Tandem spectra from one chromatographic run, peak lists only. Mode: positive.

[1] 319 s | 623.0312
peak_list = [(351.9604, 12), (393.9718, 26), (413.9736, 15), (415.9705, 13), (455.9868, 20), (475.9929, 25), (477.9906, 39), (540.0079, 100), (558.0161, 36), (623.0344, 88)]

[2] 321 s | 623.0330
peak_list = [(393.9673, 24), (413.9776, 15), (415.9723, 14), (455.9892, 24), (475.9959, 20), (477.9887, 37), (540.0060, 100), (541.0080, 10), (558.0150, 33), (623.0314, 90)]

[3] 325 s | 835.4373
peak_list = [(321.1402, 7), (421.2297, 56), (422.2287, 11), (437.0735, 3), (437.1915, 100), (438.1936, 25), (439.1987, 5)]

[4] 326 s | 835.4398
peak_list = [(321.1415, 12), (421.1301, 4), (421.2298, 66), (422.2282, 14), (437.1894, 100), (438.1884, 26), (439.1958, 5)]

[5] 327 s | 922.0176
peak_list = [(150.0165, 3), (421.2101, 8), (422.2333, 3), (423.2293, 4), (643.9622, 4), (644.0078, 6), (842.8414, 4), (922.0132, 100)]

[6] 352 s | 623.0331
peak_list = [(351.9581, 14), (393.9718, 30), (413.9797, 16), (415.9703, 18), (455.9786, 19), (475.9945, 24), (477.9911, 37), (540.0050, 100), (558.0167, 34), (623.0317, 87)]

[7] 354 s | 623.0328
peak_list = [(331.9539, 18), (393.9698, 21), (415.9697, 13), (455.9881, 24), (475.9890, 26), (477.9882, 38), (540.0029, 100), (541.0073, 16), (558.0134, 33), (623.0316, 96)]

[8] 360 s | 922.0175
peak_list = [(135.0033, 6), (226.1052, 3), (301.2176, 3), (309.2123, 3), (421.1898, 6), (421.2303, 10), (643.9304, 5), (643.9943, 4), (790.0134, 3), (922.0156, 100)]

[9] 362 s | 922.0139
peak_list = [(144.0523, 4), (146.9780, 6), (301.1353, 6), (301.1697, 5), (421.2123, 6), (421.2364, 10), (440.4020, 4), (586.3400, 4), (789.9883, 4), (922.0148, 100)]

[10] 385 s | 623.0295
peak_list = [(331.9506, 11), (393.9673, 22), (415.9754, 12), (455.9876, 22), (475.9953, 22), (477.9909, 33), (540.0071, 100), (541.0132, 14), (558.0187, 33), (623.0323, 79)]

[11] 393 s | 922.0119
peak_list = [(146.9824, 9), (204.0882, 5), (301.1432, 33), (302.1432, 5), (321.1295, 5), (343.1042, 5), (421.2235, 7), (479.3379, 5), (789.9978, 6), (922.0161, 100)]

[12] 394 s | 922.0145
peak_list = [(134.9986, 7), (301.1351, 19), (302.1453, 5), (306.9802, 4), (341.0854, 4), (421.2365, 17), (504.3127, 6), (627.5300, 7), (810.5712, 5), (922.0084, 100)]

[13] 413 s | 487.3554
peak_list = [(280.1465, 2), (321.1475, 4), (331.2238, 2), (421.2302, 5), (485.3030, 2), (487.3596, 100)]

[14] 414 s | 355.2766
peak_list = [(98.9823, 11), (119.0318, 4), (119.0501, 5), (176.1145, 4), (249.0961, 4), (355.2791, 100)]

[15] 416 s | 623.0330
peak_list = [(393.9694, 19), (413.9774, 16), (415.9717, 19), (455.9829, 14), (475.9930, 20), (477.9893, 34), (540.0078, 100), (541.0091, 10), (558.0207, 26), (623.0338, 75)]

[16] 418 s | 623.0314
peak_list = [(393.9704, 27), (413.9761, 20), (415.9729, 16), (455.9826, 20), (475.9963, 21), (477.9915, 39), (540.0052, 100), (541.0095, 12), (558.0157, 32), (623.0326, 91)]

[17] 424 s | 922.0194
peak_list = [(135.0036, 6), (146.9638, 15), (146.9817, 18), (301.1420, 11), (337.2719, 8), (421.2367, 9), (723.4912, 6), (782.5153, 5), (782.5715, 7), (922.0190, 100)]

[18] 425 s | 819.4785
peak_list = [(146.9790, 4), (184.0724, 30), (185.0758, 4), (221.0567, 4), (321.1394, 13), (421.2314, 100), (422.2310, 18), (423.2260, 4)]

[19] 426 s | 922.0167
peak_list = [(146.9779, 23), (200.9494, 7), (278.2887, 8), (301.1276, 8), (577.5292, 7), (600.5054, 7), (723.4941, 12), (724.4892, 7), (782.5772, 14), (922.0106, 100)]

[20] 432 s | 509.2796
peak_list = [(135.0043, 6), (184.0698, 5), (210.9592, 5), (453.2104, 14), (454.2122, 8), (507.3714, 5), (509.2770, 100)]

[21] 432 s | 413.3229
peak_list = [(163.0140, 4), (184.0713, 11), (264.0557, 3), (281.1067, 3), (321.1587, 5), (339.2224, 9), (357.2234, 3), (413.3199, 100)]

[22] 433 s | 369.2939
peak_list = [(124.9990, 5), (135.1113, 5), (155.1117, 4), (269.1169, 5), (270.1821, 6), (283.2534, 7), (312.2016, 4), (369.2957, 100)]

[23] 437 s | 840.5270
peak_list = [(135.0017, 6), (146.9802, 42), (184.0719, 100), (185.0757, 8), (421.2369, 8), (599.5048, 15), (600.5057, 7), (723.4982, 15), (782.5586, 31), (783.5919, 7)]

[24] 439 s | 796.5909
peak_list = [(146.9762, 16), (184.0703, 100), (185.0767, 9), (421.2334, 14), (504.3418, 9), (723.4814, 10), (737.4943, 6), (737.5482, 6), (752.5330, 7), (782.4780, 6)]

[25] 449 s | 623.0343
peak_list = [(351.9518, 12), (393.9643, 17), (415.9692, 14), (455.9794, 16), (475.9912, 20), (477.9830, 32), (540.0063, 100), (541.0082, 16), (558.0212, 30), (623.0347, 87)]

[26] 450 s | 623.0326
peak_list = [(331.9538, 19), (393.9678, 28), (415.9742, 13), (455.9927, 17), (475.9937, 22), (477.9854, 45), (540.0037, 100), (541.0145, 11), (558.0151, 38), (623.0318, 86)]

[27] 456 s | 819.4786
peak_list = [(146.9797, 8), (184.0715, 33), (185.0759, 4), (321.1422, 15), (421.2299, 100), (422.2351, 22)]

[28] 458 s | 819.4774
peak_list = [(146.9810, 6), (184.0719, 36), (221.0516, 4), (321.1418, 18), (421.2291, 100), (422.2330, 17)]

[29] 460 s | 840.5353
peak_list = [(124.9978, 8), (146.9830, 22), (184.0697, 100), (185.0721, 24), (599.4984, 12), (723.4752, 12), (723.5112, 12), (782.5206, 10), (782.5817, 17), (783.5816, 12)]

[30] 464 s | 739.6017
peak_list = [(109.0998, 3), (184.0725, 75), (185.0759, 12), (186.0727, 4), (378.1606, 3), (381.2126, 6), (381.2951, 100), (382.2984, 23), (421.2388, 3)]

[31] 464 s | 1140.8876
peak_list = [(146.9805, 32), (599.4799, 17), (723.4962, 47), (724.5134, 16), (780.5681, 21), (782.5699, 100), (783.4710, 15), (783.5541, 48), (784.5803, 17), (810.5950, 11)]

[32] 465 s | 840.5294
peak_list = [(146.9803, 25), (184.0710, 100), (185.0775, 7), (577.5037, 8), (599.5071, 9), (654.6131, 6), (723.4795, 8), (780.5619, 6), (782.5736, 15), (783.5640, 7)]

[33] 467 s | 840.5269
peak_list = [(146.9798, 25), (184.0722, 100), (185.0754, 8), (421.2224, 5), (599.4940, 11), (600.5047, 8), (723.4482, 9), (782.4789, 5), (782.5642, 15), (783.5775, 9)]

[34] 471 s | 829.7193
peak_list = [(146.9809, 30), (184.0718, 100), (185.0768, 9), (226.9495, 3), (627.5206, 4), (649.5123, 17), (650.5208, 6), (773.4846, 6), (773.5176, 9)]

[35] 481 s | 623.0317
peak_list = [(351.9587, 15), (393.9754, 22), (413.9802, 20), (415.9698, 19), (455.9829, 19), (475.9909, 39), (477.9879, 38), (540.0058, 100), (558.0105, 37), (623.0326, 78)]

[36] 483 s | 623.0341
peak_list = [(331.9542, 23), (393.9680, 28), (415.9692, 21), (455.9831, 20), (475.9951, 24), (477.9843, 59), (540.0095, 100), (541.0161, 16), (558.0128, 28), (623.0330, 100)]

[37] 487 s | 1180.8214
peak_list = [(146.9797, 18), (184.0716, 81), (599.5037, 25), (723.4863, 25), (724.5117, 19), (782.5667, 100), (783.5604, 74), (784.5815, 28), (810.6000, 24), (811.6027, 19)]

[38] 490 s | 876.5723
peak_list = [(146.9778, 100), (184.0712, 21), (625.5043, 22), (626.5250, 20), (627.5248, 23), (749.5052, 32), (751.5285, 29), (808.5799, 47), (809.5947, 24), (810.5960, 35)]

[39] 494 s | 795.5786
peak_list = [(146.9805, 23), (184.0719, 100), (185.0767, 10), (421.2306, 10), (625.5105, 7), (723.4833, 10), (749.5143, 12), (751.5179, 7), (782.5764, 14), (783.5607, 10)]

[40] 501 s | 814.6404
peak_list = [(146.9805, 12), (184.0714, 100), (185.0734, 6), (421.2320, 11)]

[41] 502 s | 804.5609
peak_list = [(146.9801, 55), (184.0720, 100), (185.0737, 6), (421.2287, 6), (465.2363, 4), (603.5338, 13), (621.4886, 5), (623.5050, 5), (625.5177, 29), (749.5132, 24)]

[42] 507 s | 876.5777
peak_list = [(146.9786, 100), (184.0745, 22), (226.9446, 18), (625.5154, 40), (627.5352, 35), (749.4990, 31), (750.4958, 27), (808.5808, 50), (809.5979, 37), (810.5895, 49)]

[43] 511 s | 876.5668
peak_list = [(146.9794, 100), (603.5319, 29), (625.5112, 48), (627.5243, 27), (749.5104, 51), (751.5270, 27), (808.5829, 88), (809.5922, 55), (810.5944, 49), (811.5974, 28)]

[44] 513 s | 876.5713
peak_list = [(146.9811, 100), (625.4697, 21), (625.5114, 38), (626.5196, 27), (749.5012, 31), (750.5193, 24), (751.5304, 23), (808.5724, 79), (809.5870, 27), (810.6006, 47)]

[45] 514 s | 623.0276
peak_list = [(393.9601, 22), (413.9657, 28), (415.9820, 24), (421.2306, 24), (455.9938, 19), (475.9960, 26), (477.9883, 48), (540.0020, 96), (558.0209, 36), (623.0305, 100)]

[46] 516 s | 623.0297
peak_list = [(331.9590, 14), (393.9653, 29), (421.2255, 16), (455.9899, 18), (475.9897, 18), (477.9919, 43), (540.0065, 100), (541.0149, 17), (558.0161, 24), (623.0272, 82)]

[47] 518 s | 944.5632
peak_list = [(146.9814, 58), (625.5179, 28), (749.5062, 54), (808.5823, 72), (810.5878, 43), (811.5983, 26), (940.5226, 37), (940.5984, 100), (941.5923, 65), (942.6118, 28)]

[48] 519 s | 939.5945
peak_list = [(146.9778, 1), (661.3975, 1), (749.5074, 1), (808.5719, 1), (810.5961, 1), (937.5782, 3), (939.5950, 100)]

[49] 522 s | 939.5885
peak_list = [(146.9811, 14), (226.9527, 11), (336.9161, 8), (421.2326, 9), (625.5212, 11), (808.5773, 24), (809.5722, 7), (810.5906, 10), (937.5682, 30), (939.5975, 100)]

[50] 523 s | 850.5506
peak_list = [(146.9810, 100), (184.0669, 32), (200.9525, 13), (421.2148, 14), (421.2357, 15), (599.5032, 25), (723.4973, 25), (724.5019, 15), (782.5621, 54), (783.5859, 18)]

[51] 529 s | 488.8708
peak_list = [(146.9747, 11), (158.9657, 15), (216.9181, 9), (221.0456, 8), (226.9499, 15), (321.1399, 17), (421.1429, 8), (421.2330, 100), (422.2282, 14), (487.3145, 10)]

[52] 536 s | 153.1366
peak_list = [(96.0755, 9), (98.0816, 11), (111.0934, 8), (125.1085, 10), (138.1108, 4), (153.1373, 100)]

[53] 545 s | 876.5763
peak_list = [(146.9807, 100), (216.9168, 26), (226.9493, 21), (625.5289, 31), (627.5348, 26), (749.4885, 22), (808.5782, 63), (809.5948, 33), (810.5728, 23), (810.6050, 38)]

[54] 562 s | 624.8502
peak_list = [(158.9626, 11), (216.9211, 17), (218.9108, 4), (226.9512, 25), (421.1577, 4), (421.2388, 15), (540.0145, 8), (622.0292, 100), (622.9361, 4), (623.0329, 26)]

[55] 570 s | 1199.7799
peak_list = [(216.9192, 1), (226.9533, 2), (488.8640, 1), (808.5787, 3), (809.5902, 1), (926.9375, 1), (1197.7698, 19), (1199.7732, 100)]

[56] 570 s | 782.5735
peak_list = [(146.9451, 10), (146.9797, 27), (184.0707, 100), (421.2281, 10), (577.5186, 11), (599.4651, 11), (599.5086, 10), (600.5032, 7), (723.4976, 9), (782.5809, 8)]

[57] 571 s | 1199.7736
peak_list = [(563.2185, 1), (786.3545, 1), (1194.8293, 1), (1196.8091, 1), (1197.6686, 2), (1197.7855, 5), (1199.7771, 100)]

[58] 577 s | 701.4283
peak_list = [(158.9613, 30), (216.9213, 13), (226.9488, 99), (321.1400, 10), (362.9331, 8), (421.2330, 23), (422.2339, 8), (645.3677, 100), (646.3688, 48), (647.3726, 14)]

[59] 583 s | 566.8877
peak_list = [(135.0026, 11), (158.9184, 5), (158.9631, 68), (176.0634, 5), (218.9149, 5), (226.9511, 100), (227.9625, 6), (244.9702, 5), (294.9409, 7), (421.2270, 5)]

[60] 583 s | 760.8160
peak_list = [(184.0715, 100), (185.0741, 7), (216.9207, 23), (226.9494, 48), (270.9766, 6), (352.8973, 10), (362.9268, 6), (420.8311, 6), (420.8741, 8), (421.2321, 35)]

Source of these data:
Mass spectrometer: maXis
Run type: blank
Method: positive mode LC-MS/MS, maXis
Project: Bile Extracts from over 1600 animals Positive mode
Repository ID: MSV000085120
